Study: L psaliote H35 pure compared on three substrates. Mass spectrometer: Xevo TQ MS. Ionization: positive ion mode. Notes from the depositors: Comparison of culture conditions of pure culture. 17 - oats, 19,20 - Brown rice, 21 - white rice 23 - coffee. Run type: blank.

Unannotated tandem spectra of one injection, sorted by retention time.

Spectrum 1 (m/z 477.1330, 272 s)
157.045:5 173.082:8 257.097:11 288.934:5 294.992:6 305.064:25 305.889:6 306.064:10 323.838:7 326.392:5 351.129:15 352.138:15 352.966:5 353.137:19 369.138:15 383.149:9 384.889:5 395.144:50 395.888:11 396.151:15 396.878:6 397.159:28 397.180:6 397.832:10 398.182:8 405.109:9 413.159:6 415.172:18 435.145:7 436.166:18 437.196:13 438.190:40 439.144:4 439.183:16 440.185:5 477.137:100

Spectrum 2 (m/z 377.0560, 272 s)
73.030:9 117.073:5 131.943:7 157.045:11 193.052:24 209.074:4 216.240:4 243.005:4 247.120:4 250.042:5 258.991:9 260.087:4 263.833:5 271.052:5 273.076:5 278.844:7 290.968:4 291.109:11 292.922:9 293.114:6 296.943:5 298.889:4 305.061:100 306.070:10 307.064:4 309.095:62 320.886:5 321.070:17 335.057:8 336.937:4 336.952:4 337.107:7 339.074:13 340.236:5 344.316:4 358.076:12

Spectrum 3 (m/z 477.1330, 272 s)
197.117:19 221.987:20 224.018:15 288.036:23 305.048:33 308.099:16 334.840:16 350.083:39 350.883:19 351.122:21 351.139:14 353.098:26 353.119:16 354.135:21 363.341:28 371.187:15 379.008:37 383.145:22 394.113:30 394.964:20 395.141:51 395.874:24 396.148:16 397.140:30 397.166:100 397.676:15 398.169:29 398.915:23 413.161:32 415.166:42 416.062:17 436.172:26 438.190:27 439.183:17 462.077:17 477.137:95

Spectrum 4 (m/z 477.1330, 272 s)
88.080:17 196.968:28 264.010:13 283.966:21 285.908:12 305.072:16 322.027:14 346.073:20 350.063:14 351.129:17 353.150:16 360.117:11 363.980:13 367.087:12 370.985:15 382.143:12 383.152:39 395.144:100 396.200:12 397.147:39 397.165:43 398.174:11 413.143:14 413.162:26 415.169:26 419.114:15 420.032:19 421.190:16 431.134:15 436.170:15 436.197:15 438.190:46 438.281:12 439.182:30 459.202:21 468.835:15

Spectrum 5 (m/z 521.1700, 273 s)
117.073:2 157.047:3 207.032:3 265.139:3 280.252:3 335.081:3 350.877:3 351.136:14 352.132:3 355.049:6 383.037:3 392.145:5 394.281:3 399.020:3 415.961:3 417.048:9 435.122:5 436.125:4 436.171:3 439.183:6 439.214:3 441.134:8 449.190:4 450.388:5 464.466:3 465.073:3 465.196:5 479.144:3 481.101:4 481.184:5 481.218:7 482.087:4 482.226:3 483.196:3 502.232:7 521.163:100

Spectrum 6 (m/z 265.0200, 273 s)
91.051:3 100.973:7 116.969:3 121.061:7 133.930:5 138.994:3 139.997:4 141.123:3 151.930:4 160.955:32 160.966:27 178.941:4 179.030:7 182.989:9 183.014:5 187.014:4 188.078:5 193.052:10 194.967:7 202.995:6 204.951:100 205.904:5 205.915:27 205.950:12 209.021:6 222.962:38 224.198:3 225.053:4 225.080:4 243.041:3

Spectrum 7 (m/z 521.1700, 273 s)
117.008:28 131.088:29 191.063:32 245.104:18 272.942:17 281.072:26 283.049:23 283.097:37 288.025:19 344.916:16 351.129:100 362.798:16 372.947:37 374.776:78 375.930:22 382.109:18 392.154:36 425.016:23 437.106:19 439.211:30 440.177:36 441.147:21 442.139:22 442.817:16 453.134:28 459.135:56 463.208:22 463.859:16 476.173:19 479.109:24 481.128:40 481.229:32 482.163:17 483.215:23 486.082:17 519.424:18

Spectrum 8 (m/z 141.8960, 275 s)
60.987:16 102.014:100 103.017:3 103.956:23 120.027:5

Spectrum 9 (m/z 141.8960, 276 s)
60.988:24 102.014:100 102.099:3 103.020:3 103.957:14

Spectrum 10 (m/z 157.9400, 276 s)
60.988:44 102.014:49 119.957:37 120.024:100 120.052:18 132.071:26 144.065:25 144.093:29 145.098:19

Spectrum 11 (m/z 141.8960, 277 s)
60.989:17 102.014:100 103.956:15 120.025:9

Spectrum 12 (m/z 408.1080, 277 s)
99.044:4 102.094:3 113.096:6 142.005:6 156.074:4 198.172:3 215.184:5 262.848:3 281.204:14 305.163:4 320.895:3 324.994:3 325.191:12 327.212:86 328.211:16 328.227:6 333.096:4 345.223:9 346.210:4 347.189:4 348.874:4 367.067:4 367.165:4 368.238:100 368.276:4 369.243:26 369.300:10 372.944:4 373.133:8 386.255:10 393.224:5 405.348:6

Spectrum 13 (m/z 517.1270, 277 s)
73.032:10 102.127:40 131.069:10 173.081:19 193.045:16 219.076:12 252.085:11 281.056:12 351.123:100 351.147:13 352.135:89 353.127:24 353.311:20 369.134:18 369.149:15 370.145:12 383.058:12 389.943:10 390.916:18 392.145:18 393.166:43 394.201:10 395.126:18 395.191:11 409.464:10 411.172:62 413.174:11 429.172:12 429.214:10 434.669:15 434.852:12 437.196:10 438.196:32 454.173:13 468.023:23 469.164:11

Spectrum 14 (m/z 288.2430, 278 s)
85.102:5 88.073:5 106.083:5 112.937:10 133.916:8 133.927:32 144.914:20 151.936:5 155.076:14 160.960:13 161.920:46 167.947:8 168.911:8 179.052:5 186.913:7 187.920:8 188.907:100 190.907:12 204.950:86 205.910:26 206.914:84 207.908:5 208.913:25 222.959:20 222.975:8 224.922:15 229.933:18 232.916:6 245.112:13 246.938:16 248.919:16 250.953:15 251.051:6 261.068:5 264.993:6 265.938:5

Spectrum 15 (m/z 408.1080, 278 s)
155.067:8 156.069:8 163.102:5 193.051:9 202.112:4 247.130:4 251.169:5 256.125:4 267.104:5 269.133:10 276.879:10 279.190:6 281.099:6 282.217:6 297.168:12 303.192:5 325.183:11 325.199:14 325.230:5 326.197:6 327.210:85 328.206:19 328.224:16 334.839:6 345.221:11 345.395:5 346.231:7 348.998:7 368.240:100 369.220:15 369.243:17 370.239:4 387.021:4 387.250:4 390.185:15 396.717:17

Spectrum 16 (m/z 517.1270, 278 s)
103.134:9 115.052:10 149.027:13 205.073:10 245.984:13 277.030:8 308.920:11 351.114:21 351.134:100 352.135:56 369.144:39 375.801:13 392.154:14 395.147:13 397.905:9 404.953:9 411.181:41 412.193:18 413.162:11 413.339:21 429.180:9 435.093:9 435.675:10 437.196:17 438.196:10 438.367:12 439.086:14 441.029:18 442.151:18 445.081:10 469.189:9 476.164:8 476.211:9 479.094:10 479.152:12 499.352:18

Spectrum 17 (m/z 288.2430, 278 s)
107.093:7 117.930:8 133.925:10 144.920:13 147.934:9 151.932:17 155.069:12 159.920:7 160.964:11 161.922:8 163.917:7 164.926:7 185.919:10 187.918:13 188.905:100 189.911:8 190.902:24 195.924:14 204.951:72 205.904:22 205.916:14 206.916:90 208.904:9 208.915:11 208.927:8 222.963:19 223.919:12 229.911:8 231.908:17 246.939:12 247.931:7 249.048:19 249.195:19 250.946:7 250.965:17 251.056:26

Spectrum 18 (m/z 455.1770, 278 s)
155.071:7 233.894:8 255.089:8 259.003:6 291.123:7 321.312:7 330.832:8 335.153:33 339.103:9 353.262:6 355.075:9 361.017:7 370.980:6 372.961:10 373.062:6 376.179:100 376.225:7 377.179:12 377.341:11 391.131:6 393.230:7 397.170:7 398.171:13 401.176:7 412.212:7 413.084:22 413.260:15 414.143:9 414.165:8 414.271:14 415.158:11 415.192:10 416.144:16 416.224:6 416.247:8 417.145:12

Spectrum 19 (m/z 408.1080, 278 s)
100.042:7 104.103:5 155.071:15 155.984:5 213.151:7 240.923:6 241.104:5 280.122:5 281.096:6 281.207:7 283.029:13 302.308:10 303.188:5 306.701:7 322.900:4 325.068:5 325.196:8 326.120:4 326.201:4 327.210:54 328.203:9 328.218:6 345.228:9 349.055:4 349.838:4 351.212:4 367.081:7 368.237:100 368.275:6 369.231:8 369.246:22 370.256:5 389.052:5 390.174:9 390.198:5 391.184:11

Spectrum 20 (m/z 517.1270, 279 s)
89.055:41 115.037:10 133.088:10 149.028:17 193.048:12 281.104:11 351.129:75 352.132:100 353.130:28 353.152:10 355.110:13 361.877:10 364.168:11 365.194:24 369.140:16 389.864:18 393.168:10 394.812:11 395.137:17 396.922:13 402.956:22 404.929:11 411.200:10 412.157:12 412.186:10 412.784:21 414.134:16 429.166:12 429.189:22 430.201:11 434.980:12 439.178:21 455.206:17 461.247:11 499.175:12 508.844:25

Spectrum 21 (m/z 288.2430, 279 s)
106.084:24 133.920:12 133.930:8 144.918:29 155.072:8 155.080:7 160.964:19 161.894:8 161.924:6 167.867:7 180.930:10 187.915:7 188.900:39 188.911:57 190.907:7 204.949:100 205.905:43 205.917:19 205.928:8 206.918:60 207.911:14 208.915:12 222.967:22 223.915:18 224.938:9 226.931:11 230.917:10 246.940:13 247.027:7 247.919:10 247.932:13 249.051:13 249.943:7 250.957:13 251.038:7 270.937:9

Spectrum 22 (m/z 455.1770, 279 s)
170.101:6 177.164:7 259.146:8 267.101:8 282.051:5 285.097:5 319.030:7 324.925:5 329.019:5 331.006:8 335.155:11 345.055:8 346.934:5 352.123:5 370.879:6 374.675:8 375.058:5 376.177:100 377.184:5 377.202:6 390.970:7 394.177:6 394.195:28 396.180:5 397.178:13 397.789:8 412.164:7 413.179:5 413.259:10 414.146:5 414.178:10 414.200:11 415.199:9 416.143:13 437.203:18 439.207:7

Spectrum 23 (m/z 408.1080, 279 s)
127.073:7 149.133:3 170.000:3 237.004:4 237.075:4 241.104:5 281.203:4 285.011:3 295.811:4 297.159:7 307.189:4 308.865:9 323.068:4 325.064:4 325.189:10 325.205:4 326.014:4 326.193:4 327.211:100 328.217:10 331.357:6 333.040:4 334.994:4 345.037:3 345.217:16 346.229:5 367.202:3 367.876:4 368.234:84 369.168:4 369.240:16 371.100:5 391.183:5

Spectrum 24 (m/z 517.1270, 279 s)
102.130:19 103.130:10 119.086:18 173.081:12 193.052:10 194.048:13 219.075:14 281.858:10 283.042:26 309.101:17 325.137:19 326.947:9 349.210:17 351.130:100 352.133:79 355.125:19 355.163:30 370.135:13 383.861:10 392.932:12 395.958:12 402.026:12 402.101:19 411.178:24 412.166:12 413.983:11 419.369:11 425.180:10 429.190:35 435.096:14 435.122:11 436.509:12 461.124:12 462.789:10 484.382:12 500.192:31

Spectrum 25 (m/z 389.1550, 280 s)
111.044:17 119.867:11 127.074:8 145.132:7 154.143:9 155.073:100 156.074:27 173.081:34 217.104:35 218.105:9 266.982:14 268.724:10 271.765:13 273.290:14 306.869:14 307.999:48 322.263:7 326.015:9 333.085:8 345.169:11

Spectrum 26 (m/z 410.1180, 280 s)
155.067:5 193.050:12 211.132:6 231.792:6 266.859:14 277.959:8 281.211:21 282.204:8 283.151:7 300.941:8 310.072:8 321.023:6 321.148:13 321.843:7 323.050:8 325.192:16 327.206:100 328.219:28 330.836:10 336.662:6 343.216:8 345.227:15 351.016:6 355.240:7 359.115:6 361.826:7 364.199:9 365.123:12 368.227:40 368.241:93 369.231:18 369.252:15 370.250:5 387.232:7 394.285:7 396.173:5

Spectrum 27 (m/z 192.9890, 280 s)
70.940:3 70.954:6 70.978:5 72.937:67 72.999:6 92.051:3 95.047:9 107.051:8 109.095:5 109.967:16 110.012:3 111.968:7 111.983:4 112.964:9 113.964:100 114.027:6 114.085:4 114.154:6 114.963:5 117.993:5 121.028:21 131.974:4 135.041:8 135.052:9 143.025:3 148.114:5 149.024:83 150.029:9 151.017:3 151.961:3 152.022:9 153.011:6 153.043:12 155.024:6 167.083:4

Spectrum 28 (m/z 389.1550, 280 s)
104.112:13 111.043:32 111.076:6 111.109:6 124.986:5 127.079:7 155.027:6 155.070:100 156.077:13 173.080:27 176.904:5 185.112:8 214.111:8 217.102:26 218.897:6 219.870:4 224.106:8 257.090:6 259.078:4 260.837:7 276.878:20 276.895:5 279.986:8 285.929:7 286.062:5 299.103:4 307.856:5 308.003:69 308.294:14 309.008:14 315.903:8 341.100:5 345.151:8 350.874:6 351.012:5 373.251:17

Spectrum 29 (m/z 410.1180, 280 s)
173.039:6 178.057:7 191.078:12 193.049:8 213.071:6 226.820:5 237.145:10 237.220:5 239.243:14 268.116:5 281.213:5 287.817:12 299.160:5 313.925:7 321.952:6 325.194:15 327.044:9 327.211:99 327.240:8 328.070:6 328.140:6 328.213:21 329.219:16 330.213:6 351.143:10 353.237:8 367.954:5 368.239:100 369.219:21 369.248:23 369.265:9 372.036:6 373.244:6 383.888:12 395.067:5 396.188:8

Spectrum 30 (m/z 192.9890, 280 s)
72.939:30 81.955:5 109.850:3 109.963:5 111.968:4 112.982:14 113.965:100 121.022:6 121.030:12 124.974:6 135.047:5 141.939:4 149.016:11 149.026:58 150.014:3 150.981:4 152.061:4 154.989:4 155.025:6 173.039:6 173.052:3 174.146:3 175.149:4

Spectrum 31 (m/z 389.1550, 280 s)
83.087:8 111.041:18 113.063:11 138.061:7 155.070:100 156.079:16 168.108:6 173.084:14 184.072:11 208.131:7 217.107:61 227.948:11 243.838:17 248.904:23 260.845:12 262.849:8 267.974:13 268.852:8 288.956:10 294.902:7 299.359:11 303.029:7 308.002:50 310.005:21 310.118:9 310.745:8 321.133:7 322.020:13 329.072:30 345.166:19 347.076:13 350.881:8 350.990:11 351.142:26 351.199:6 376.123:7

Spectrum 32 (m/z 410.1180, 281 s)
166.984:7 223.092:10 224.092:7 236.058:7 241.072:6 241.939:6 244.137:7 247.115:6 253.157:9 269.129:6 272.865:9 275.146:6 279.078:9 281.113:7 281.197:7 281.214:11 282.210:8 307.037:7 309.237:7 324.071:5 325.204:6 327.212:100 328.221:16 329.206:6 345.210:19 345.236:8 362.118:7 367.294:11 368.235:88 368.272:15 369.041:13 369.211:6 369.237:17 370.113:7 383.753:6 395.054:5

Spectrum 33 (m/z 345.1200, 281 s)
84.940:22 144.868:24 147.990:26 155.066:79 155.075:56 155.201:14 172.860:100 173.081:89 176.956:15 190.873:16 192.946:18 203.899:14 213.162:13 215.172:16 216.959:21 217.106:69 219.860:29 226.989:34 232.887:15 237.090:20 237.873:17 254.143:20 256.264:26 262.854:30 262.867:19 263.998:18 264.875:30 266.973:21 277.089:14 288.888:21 303.003:20 303.190:30 306.949:14 319.828:18 327.064:16 330.144:18

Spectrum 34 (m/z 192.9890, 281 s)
72.934:6 72.942:20 107.932:3 113.965:100 121.030:30 128.014:5 133.066:7 135.042:6 136.078:4 149.024:63 150.023:13 150.140:4 151.051:9 154.985:7 155.017:4 155.028:12 155.976:3 159.022:6 175.087:4 176.149:5

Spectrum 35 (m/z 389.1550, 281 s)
101.062:6 149.018:5 155.060:21 155.070:100 156.076:26 173.080:35 181.056:14 184.068:19 217.103:14 221.851:7 225.886:7 242.130:11 245.000:16 255.069:5 260.145:6 261.127:7 262.900:6 264.832:6 274.883:5 287.832:6 289.053:6 291.021:7 295.365:8 302.041:8 303.852:15 304.872:16 306.111:10 308.010:48 309.992:10 329.066:6 345.154:11 349.148:7 349.169:8 351.154:6 351.889:6 371.066:7

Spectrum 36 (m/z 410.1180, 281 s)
67.059:5 135.122:3 193.041:4 194.046:7 200.016:4 209.012:4 219.211:3 237.069:4 241.242:7 256.843:7 258.039:3 261.007:7 262.067:3 279.804:4 281.208:11 281.936:7 292.822:4 325.179:3 325.195:18 327.073:6 327.213:70 328.211:21 328.226:4 343.010:4 345.216:6 349.064:7 362.068:5 368.237:100 368.451:3 369.028:5 369.231:20 369.273:4 375.241:4 386.254:6 396.176:6 404.108:9

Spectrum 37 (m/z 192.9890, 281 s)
65.043:3 68.984:4 71.081:3 72.931:5 72.938:20 109.946:8 111.970:4 113.965:57 114.966:3 121.033:5 122.027:5 135.045:9 140.994:3 141.816:4 149.024:100 150.024:5

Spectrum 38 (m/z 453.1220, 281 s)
138.116:25 155.066:39 170.927:26 188.015:24 258.840:52 265.077:22 282.332:27 282.857:46 286.330:36 307.005:27 311.859:25 316.088:25 317.811:41 341.804:32 354.949:55 393.126:24 394.865:56 397.252:37 410.135:24 411.185:26 412.184:100 413.253:58 413.269:99 416.147:48 420.917:53 432.190:46 442.365:24

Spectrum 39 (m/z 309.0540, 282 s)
98.099:7 121.031:11 139.036:4 149.016:21 149.026:54 150.018:4 156.893:4 178.908:5 179.894:4 184.866:3 184.876:3 185.110:14 186.117:7 193.050:100 194.053:8 223.871:4 223.883:11 229.099:3 229.864:7 241.880:4 250.979:4 254.210:4 265.070:93 266.077:8 267.075:4 270.276:4 272.089:6

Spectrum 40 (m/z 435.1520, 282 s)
249.045:13 251.046:8 337.142:6 355.150:16 355.238:5 356.146:4 373.165:3 392.105:4 393.294:4 396.177:100 396.265:9 397.162:3 397.185:13 398.179:8 414.187:5
